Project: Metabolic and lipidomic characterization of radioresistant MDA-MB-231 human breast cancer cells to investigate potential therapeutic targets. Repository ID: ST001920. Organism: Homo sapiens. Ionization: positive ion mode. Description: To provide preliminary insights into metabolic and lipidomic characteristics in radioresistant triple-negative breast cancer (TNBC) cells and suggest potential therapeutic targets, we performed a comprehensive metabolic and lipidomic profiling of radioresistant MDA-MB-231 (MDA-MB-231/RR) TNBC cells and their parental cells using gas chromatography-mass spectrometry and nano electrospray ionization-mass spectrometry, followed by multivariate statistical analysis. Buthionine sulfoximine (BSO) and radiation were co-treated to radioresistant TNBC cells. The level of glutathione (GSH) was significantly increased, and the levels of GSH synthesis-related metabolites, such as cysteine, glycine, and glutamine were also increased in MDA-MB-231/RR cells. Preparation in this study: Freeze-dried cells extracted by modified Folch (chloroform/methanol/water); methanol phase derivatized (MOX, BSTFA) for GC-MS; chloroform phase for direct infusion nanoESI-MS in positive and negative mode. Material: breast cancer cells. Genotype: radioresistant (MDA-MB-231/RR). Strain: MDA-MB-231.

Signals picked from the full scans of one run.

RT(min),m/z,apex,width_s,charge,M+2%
1.54,585.7,2.3e4,3,-,-
1.54,614.9,2.1e4,9,-,-
1.54,825.5,2.1e4,5,-,-
1.54,984.0,2.0e4,2,-,-
1.54,784.4,3.1e4,4,-,-
1.54,747.5,2.9e4,5,-,-
1.54,744.5,2.9e4,3,-,-
1.54,806.0,2.1e4,2,1,-
1.54,484.8,2.0e4,9,-,-
1.54,610.0,3.7e4,6,-,-
1.54,799.2,2.7e4,3,-,-
1.54,576.4,2.6e4,8,-,-
1.54,577.2,2.5e4,5,-,-
1.54,774.3,2.4e4,3,-,-
1.54,1037.9,2.4e4,8,-,-
1.54,718.2,2.3e4,5,-,-
1.54,594.2,2.3e4,1,-,-
1.54,598.7,2.0e4,12,-,-
1.54,836.1,2.0e4,8,-,-
1.54,1009.1,3.9e4,2,-,-
1.54,792.1,2.2e4,6,-,-
1.55,895.9,3.8e4,6,-,-
1.55,792.6,2.1e4,3,-,-
1.55,813.7,2.1e4,13,-,-
1.55,608.2,2.9e4,12,-,-
1.55,626.9,2.8e4,8,-,-
1.55,805.4,2.7e4,4,-,-
1.55,577.8,2.7e4,9,-,-
1.55,797.1,2.6e4,2,-,-
1.55,776.5,2.4e4,3,-,-
1.55,580.8,2.0e4,4,-,-
1.55,608.8,4.1e4,4,-,-
1.55,577.6,2.8e4,8,-,-
1.55,504.6,2.5e4,1,-,-
1.55,791.2,2.1e4,11,-,-
1.55,692.7,2.0e4,2,-,-
1.55,895.1,3.3e4,7,-,-
1.55,719.3,3.0e4,4,-,-
1.55,718.4,2.4e4,12,-,-
1.55,773.0,2.4e4,3,-,-
1.55,782.2,2.4e4,3,-,-
1.55,782.6,3.7e4,4,1,-
1.55,1034.9,2.7e4,1,-,-
1.55,703.6,2.5e4,2,-,-
1.55,564.1,2.3e4,8,-,-
1.55,598.3,2.1e4,6,-,-
1.55,690.3,2.0e4,2,-,-
1.56,895.5,4.1e4,7,-,-
1.56,895.8,4.1e4,13,-,-
1.56,986.2,2.8e4,8,-,-
1.56,704.5,2.7e4,7,-,-
1.56,834.8,2.6e4,1,-,-
1.56,782.9,2.4e4,2,-,-
1.56,587.2,2.1e4,3,-,-
1.56,533.2,2.0e4,4,-,-
1.56,1036.1,3.1e4,1,-,-
1.56,776.3,3.0e4,5,-,-
1.56,607.0,2.4e4,7,-,-
1.56,810.5,2.4e4,7,-,-
1.56,799.6,2.3e4,2,-,-
1.56,809.7,2.1e4,3,-,-
1.56,627.5,2.1e4,2,-,-
1.56,687.7,2.1e4,7,-,-
1.56,613.1,2.6e4,7,1,-
1.56,579.6,2.4e4,8,-,-
1.56,776.1,2.3e4,4,-,-
1.56,504.6,2.2e4,5,-,-
1.56,777.0,2.2e4,7,-,-
1.56,790.5,2.1e4,1,-,-
1.56,1041.1,2.1e4,2,-,-
1.56,902.6,2.0e4,1,-,-
1.56,1054.6,1.9e4,4,-,-
1.56,594.6,3.6e4,2,-,-
1.56,733.6,3.5e4,3,-,-
1.56,578.1,3.1e4,5,-,-
1.56,684.0,3.0e4,8,-,-
1.56,796.7,2.3e4,2,-,-
1.56,730.4,2.3e4,5,1,-
1.56,835.6,2.3e4,5,-,-
1.56,1168.5,2.1e4,3,1,-
1.56,596.8,2.0e4,3,-,-
1.56,1019.8,2.0e4,1,1,-
1.56,821.0,3.1e4,3,-,-
1.56,775.2,2.7e4,7,-,-
1.56,1043.0,2.3e4,7,-,-
1.56,828.4,2.2e4,3,1,-
1.57,822.7,2.7e4,7,1,-
1.57,590.9,2.3e4,3,-,-
1.57,687.1,2.3e4,4,-,-
1.57,614.4,2.1e4,3,-,-
1.57,776.7,2.1e4,3,-,-
1.57,794.4,2.0e4,4,-,-
1.57,732.1,3.3e4,1,-,-
1.57,608.5,2.8e4,1,-,-
1.57,797.7,2.6e4,18,-,-
1.57,768.6,2.5e4,2,-,-
1.57,772.6,2.4e4,6,-,-
1.57,1015.3,2.4e4,11,-,-
1.57,773.6,2.2e4,7,-,-
1.57,624.3,2.1e4,4,-,-
1.57,718.6,2.1e4,2,-,-
1.57,812.7,2.0e4,1,-,-
1.57,687.2,2.0e4,2,-,-
1.57,816.3,3.6e4,14,-,-
1.57,609.9,3.2e4,1,-,-
1.57,1035.7,3.1e4,1,-,-
1.57,1033.1,2.8e4,3,-,-
1.57,1037.6,2.6e4,3,-,-
1.57,744.5,2.1e4,2,-,-
1.57,688.4,2.1e4,3,-,-
1.57,821.8,2.0e4,1,-,-
1.57,735.6,2.3e4,9,-,-
1.57,796.3,2.1e4,4,-,-
1.57,626.1,2.0e4,1,-,-
1.57,707.5,2.0e4,4,-,-
1.57,1044.1,2.0e4,2,-,-
1.58,794.5,2.7e4,4,-,-
1.58,480.6,2.1e4,7,-,-
1.58,809.4,2.1e4,4,-,-
1.58,1014.4,3.7e4,10,-,-
1.58,706.5,2.4e4,13,-,-
1.58,590.9,2.2e4,14,-,-
1.58,598.5,2.2e4,1,-,-
1.58,623.2,2.0e4,3,-,-
1.58,824.8,2.4e4,11,-,-
1.58,806.2,2.4e4,8,-,-
1.58,669.3,2.1e4,2,-,-
1.58,826.9,2.0e4,2,-,-
1.58,773.3,2.0e4,1,-,-
1.58,818.2,4.2e4,3,-,-
1.58,774.5,3.1e4,4,-,-
1.58,1014.9,2.5e4,3,-,-
1.58,685.1,2.3e4,8,-,-
1.58,522.8,2.2e4,2,-,-
1.58,780.4,2.1e4,5,-,-
1.58,595.7,2.0e4,3,-,-
1.58,720.4,3.7e4,3,-,-
1.59,833.1,3.1e4,9,-,-
1.59,783.4,3.0e4,4,-,-
1.59,576.8,2.9e4,3,-,-
1.59,797.4,2.4e4,6,-,-
1.59,747.4,2.3e4,8,-,-
1.59,586.4,2.2e4,1,-,-
1.59,778.3,2.0e4,6,-,-
1.59,789.6,3.9e4,7,-,-
1.59,612.2,2.6e4,5,-,-
1.59,1034.9,2.4e4,3,-,-
1.59,793.1,2.0e4,1,-,-
1.59,593.1,3.1e4,5,-,-
1.59,532.2,3.1e4,6,-,-
1.59,1035.5,3.1e4,4,-,-
1.59,823.1,2.9e4,11,-,-
1.59,832.9,2.8e4,10,-,-
1.59,815.2,2.7e4,3,-,-
1.59,984.3,2.6e4,2,-,-
1.59,825.0,2.5e4,13,-,-
1.59,831.3,2.0e4,3,-,-
1.59,508.5,2.6e4,3,-,-
1.59,718.4,2.3e4,5,-,-
1.59,830.4,2.0e4,3,-,-
1.59,734.5,3.6e4,6,-,-
1.59,721.1,2.4e4,2,-,-
1.59,1088.7,2.1e4,2,-,-
1.60,720.7,3.6e4,1,-,-
1.60,895.5,3.4e4,6,-,-
1.60,1008.8,3.3e4,2,-,-
1.60,704.5,2.8e4,4,1,-
1.60,795.7,2.7e4,5,-,-
1.60,894.8,2.5e4,2,-,-
1.60,640.2,2.4e4,9,-,-
1.60,826.4,2.0e4,6,-,-
1.60,785.7,3.9e4,6,-,-
1.60,610.2,3.9e4,18,-,-
1.60,824.8,2.4e4,4,-,-
1.60,776.5,2.3e4,4,-,-
1.60,565.2,2.1e4,5,-,-
1.60,1071.6,2.0e4,1,-,-
1.60,762.5,3.9e4,3,1,-
1.60,773.0,3.0e4,2,-,-
1.60,814.5,2.8e4,2,-,-
1.60,808.6,2.7e4,9,-,-
1.60,1036.8,2.5e4,3,-,-
1.60,763.2,2.2e4,5,-,-
1.60,826.1,2.2e4,2,-,-
1.60,783.6,2.2e4,9,-,-
1.60,626.2,2.2e4,1,-,-
1.60,575.6,2.1e4,9,-,-
1.60,615.0,2.0e4,8,-,-
1.60,594.3,3.4e4,5,-,-
1.60,1040.3,2.4e4,1,1,-
1.60,1069.6,2.4e4,2,-,-
1.60,843.2,2.3e4,2,-,-
1.60,1038.9,2.2e4,8,-,-
1.60,800.0,4.1e4,8,-,-
1.60,796.5,3.3e4,4,-,-
1.60,768.3,3.3e4,4,-,-
1.60,685.9,2.5e4,3,-,-
1.60,822.5,2.5e4,16,-,-
1.60,586.4,2.3e4,3,-,-
1.60,747.7,2.3e4,2,-,-
